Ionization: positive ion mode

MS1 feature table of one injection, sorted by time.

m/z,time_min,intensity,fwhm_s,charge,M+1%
471.117,11.93,6.1e0,3,-,-
508.282,11.94,6.1e0,3,-,-
113.966,11.95,4.4e1,17,-,-
415.219,11.95,1.6e1,4,-,-
454.363,11.95,9.1e0,5,-,-
112.088,11.95,7.1e0,8,-,-
661.502,11.95,5.7e0,3,-,-
616.457,11.97,2.6e1,4,-,-
261.223,11.97,1.5e1,4,-,-
139.992,11.98,4.3e1,7,-,-
110.019,11.98,3.2e1,22,-,-
142.990,11.98,1.3e1,4,-,-
101.068,11.98,9.1e0,4,-,-
186.958,11.99,3.2e1,6,-,-
140.997,11.99,2.6e1,5,-,-
577.393,11.99,1.6e1,5,-,-
112.953,11.99,1.1e1,7,-,-
459.327,12.00,1.5e1,2,-,-
572.428,12.01,4.4e1,3,-,-
545.374,12.01,2.1e1,4,-,-
165.986,12.02,1.4e1,4,-,-
243.884,12.03,1.4e1,6,-,-
467.353,12.04,4.7e1,5,-,-
533.361,12.04,2.2e1,5,-,-
182.188,12.04,7.1e0,4,-,-
489.337,12.05,4.7e1,4,-,-
113.015,12.05,2.2e1,10,-,-
455.370,12.05,1.3e1,5,-,-
137.961,12.05,1.0e1,5,-,-
313.235,12.06,5.7e1,5,-,-
498.401,12.06,3.6e1,2,-,-
349.306,12.07,1.5e1,4,-,-
140.962,12.07,1.1e1,5,-,-
100.009,12.07,8.8e0,3,-,-
291.250,12.08,5.6e1,5,-,-
186.962,12.08,3.1e1,4,-,-
397.347,12.08,3.0e1,3,-,-
157.998,12.08,1.6e1,4,-,-
125.966,12.08,1.2e1,5,-,-
143.961,12.08,4.2e1,16,-,-
358.268,12.08,2.9e1,4,-,-
352.313,12.08,2.6e1,4,-,-
113.016,12.10,2.1e1,15,-,-
415.300,12.11,2.7e1,6,1,27
182.968,12.11,2.5e1,4,-,-
130.967,12.11,1.9e1,4,-,-
101.510,12.11,9.1e0,5,-,-
481.355,12.11,6.1e0,3,-,-
512.405,12.13,7.1e0,3,-,-
102.507,12.13,7.1e0,7,-,-
158.965,12.14,4.5e1,5,-,-
184.990,12.14,3.4e1,8,-,-
141.000,12.16,1.9e1,3,-,-
186.959,12.17,3.2e1,3,-,-
580.275,12.17,1.6e1,5,-,-
100.010,12.17,1.1e1,4,-,-
542.418,12.17,6.1e0,4,-,-
182.959,12.18,2.2e1,3,-,-
130.970,12.18,1.6e1,2,-,-
125.980,12.18,7.6e0,3,-,-
149.954,12.18,6.0e0,5,-,-
113.965,12.19,4.0e1,9,-,-
112.519,12.19,2.2e1,9,-,-
278.188,12.19,1.4e1,4,-,-
169.976,12.19,8.3e0,5,-,-
596.254,12.19,8.1e0,5,-,-
158.961,12.20,4.6e1,9,-,-
579.285,12.20,4.0e1,4,-,-
366.321,12.20,9.1e0,5,-,-
101.011,12.21,8.1e0,5,-,-
394.349,12.22,2.1e1,6,-,-
159.973,12.22,8.1e0,4,-,-
110.520,12.22,5.1e0,6,-,-
141.986,12.23,2.1e1,3,-,-
128.953,12.23,1.7e1,5,-,-
144.984,12.23,8.2e0,5,-,-
163.986,12.23,6.1e0,8,-,-
125.964,12.24,1.0e1,4,-,-
401.276,12.24,1.0e1,5,-,-
139.019,12.24,6.1e0,6,-,-
143.963,12.24,3.1e1,6,-,-
335.264,12.25,2.2e1,5,-,-
156.986,12.25,1.4e1,4,-,-
138.974,12.25,1.1e1,8,-,-
412.206,12.25,9.1e0,5,-,-
102.509,12.25,5.7e0,6,-,-
184.988,12.26,3.0e1,4,-,-
112.964,12.26,1.1e1,14,-,-
145.956,12.27,2.0e1,8,-,-
327.253,12.27,1.2e1,5,-,-
137.962,12.27,1.1e1,8,-,-
115.965,12.29,3.0e1,37,-,-
542.433,12.29,6.1e0,4,-,-
335.258,12.30,2.0e1,4,-,-
101.506,12.30,1.1e1,5,-,-
140.950,12.30,6.1e0,4,-,-
102.126,12.30,5.3e0,3,-,-
111.975,12.30,5.2e0,6,-,-
117.962,12.31,1.5e1,11,-,-
139.989,12.32,5.7e1,47,-,-
184.984,12.32,4.3e1,21,-,-
468.383,12.33,1.0e1,4,-,-
143.040,12.34,7.2e0,3,-,-
158.963,12.35,5.3e1,13,-,-
128.952,12.35,2.0e1,6,-,-
182.965,12.37,2.3e1,5,-,-
223.994,12.38,1.4e1,7,-,-
130.967,12.38,1.4e1,4,-,-
113.018,12.39,1.7e1,5,-,-
165.986,12.39,1.7e1,10,-,-
114.018,12.39,9.1e0,5,-,-
186.981,12.40,2.4e1,7,-,-
101.073,12.40,1.5e1,7,-,-
335.260,12.41,3.2e1,8,-,-
154.993,12.41,1.1e1,5,-,-
130.006,12.41,1.0e1,4,-,-
433.230,12.41,8.1e0,6,-,-
489.221,12.41,6.1e0,5,-,-
141.957,12.42,3.1e1,5,-,-
154.964,12.42,1.3e1,6,-,-
130.011,12.44,1.0e1,8,-,-
159.968,12.44,7.1e0,4,-,-
158.002,12.45,1.7e1,4,-,-
101.011,12.45,1.2e1,3,-,-
128.949,12.46,2.3e1,7,-,-
165.993,12.46,1.3e1,4,-,-
117.959,12.47,1.5e1,4,-,-
114.014,12.47,6.1e0,7,-,-
184.989,12.48,4.1e1,3,-,-
110.017,12.48,3.6e1,11,-,-
139.026,12.48,6.6e0,3,-,-
142.988,12.49,1.3e1,5,-,-
102.012,12.49,6.1e0,3,-,-
113.965,12.50,3.5e1,15,-,-
480.307,12.50,2.1e1,6,-,-
154.986,12.50,1.6e1,4,-,-
137.964,12.50,1.2e1,9,-,-
178.993,12.50,9.1e0,3,-,-
336.308,12.50,7.1e0,4,-,-
339.284,12.50,5.7e0,5,-,-
109.515,12.50,5.1e0,2,-,-
284.916,12.51,7.1e0,5,-,-
143.959,12.52,3.9e1,4,-,-
380.330,12.52,9.1e0,4,-,-
110.975,12.53,9.3e0,4,-,-
144.983,12.54,1.1e1,6,-,-
245.885,12.54,9.1e0,7,-,-
113.013,12.55,2.8e1,13,-,-
112.518,12.55,1.9e1,18,-,-
130.966,12.55,1.4e1,11,-,-
165.983,12.55,1.2e1,3,-,-
517.369,12.55,1.2e1,6,-,-
433.240,12.56,1.2e1,6,-,-
100.959,12.56,8.1e0,2,-,-
102.090,12.56,8.1e0,5,-,-
186.962,12.57,2.5e1,3,-,-
101.008,12.57,8.1e0,11,-,-
141.963,12.57,4.1e1,4,-,-
158.005,12.57,1.8e1,4,-,-
165.990,12.58,1.3e1,4,-,-
512.406,12.59,1.9e1,7,-,-
182.963,12.60,2.3e1,5,-,-
101.507,12.60,7.1e0,3,-,-
140.996,12.61,3.6e1,14,-,-
284.911,12.62,1.0e1,10,-,-
282.914,12.62,8.1e0,6,-,-
149.023,12.63,5.2e1,4,-,-
279.161,12.63,1.3e1,4,-,-
117.954,12.63,1.2e1,4,-,-
116.976,12.63,8.1e0,9,-,-
111.977,12.63,7.1e0,4,-,-
101.071,12.63,1.7e1,5,-,-
243.886,12.63,1.4e1,3,-,-
114.018,12.63,7.9e0,6,-,-
153.991,12.64,7.1e0,4,-,-
115.963,12.65,2.7e1,11,-,-
473.335,12.66,2.4e1,4,-,-
153.949,12.67,6.1e0,3,-,-
110.019,12.68,3.6e1,13,-,-
137.965,12.68,1.4e1,6,-,-
145.955,12.68,1.7e1,5,-,-
469.377,12.68,1.3e1,3,-,-
156.993,12.68,1.2e1,8,-,-
149.014,12.70,6.8e0,3,-,-
113.965,12.71,3.4e1,22,-,-
473.343,12.71,2.1e1,7,-,-
138.971,12.72,1.2e1,7,-,-
182.971,12.73,2.9e1,4,-,-
243.887,12.73,2.2e1,5,-,-
165.983,12.73,1.4e1,6,-,-
391.802,12.73,8.1e0,4,-,-
149.025,12.74,9.1e0,4,-,-
484.383,12.74,5.7e0,4,-,-
433.238,12.74,5.1e0,6,-,-
100.957,12.74,8.3e0,4,-,-
184.988,12.75,4.4e1,12,-,-
110.522,12.75,6.1e0,5,-,-
489.340,12.75,5.1e0,2,-,-
429.316,12.76,3.7e1,6,-,-
114.014,12.76,6.1e0,5,-,-
